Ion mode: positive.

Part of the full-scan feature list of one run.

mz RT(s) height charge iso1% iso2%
225.987 1400 4.6e5 - - -
229.180 1400 3.3e5 - - -
253.180 1400 3.3e5 - - -
186.058 1400 2.7e5 - - -
171.993 1400 2.4e5 - - -
262.180 1400 2.2e5 - - -
225.996 1400 2.1e5 - - -
313.097 1403 9.2e5 - - -
281.172 1403 5.9e5 - - -
181.014 1403 3.4e5 - - -
219.174 1403 2.3e5 - - -
336.253 1403 1.9e5 - - -
145.440 1403 1.7e5 - - -
280.998 1403 1.7e5 - - -
287.633 1406 8.6e5 - - -
354.124 1406 8.2e5 - - -
276.217 1406 3.7e5 - - -
311.126 1406 3.7e5 - - -
189.980 1406 3.5e5 - - -
253.122 1406 3.3e5 - - -
158.961 1406 3.3e5 - - -
320.874 1406 2.1e5 - - -
229.216 1406 1.6e5 - - -
154.990 1409 4.6e5 - - -
227.200 1409 2.8e5 - - -
181.988 1409 2.2e5 - - -
368.301 1409 2.1e5 - - -
181.978 1409 1.7e5 - - -
251.164 1412 4.1e5 - - -
195.993 1412 3.6e5 - - -
234.943 1412 3.2e5 - - -
211.169 1412 3.1e5 - - -
139.988 1412 2.3e5 - - -
227.164 1412 1.7e5 - - -
286.201 1412 1.6e5 - - -
282.910 1415 1.1e6 1 23 -
254.949 1415 9.6e5 - - -
225.987 1415 4.9e5 - - -
173.030 1415 4.4e5 - - -
325.937 1415 3.9e5 - - -
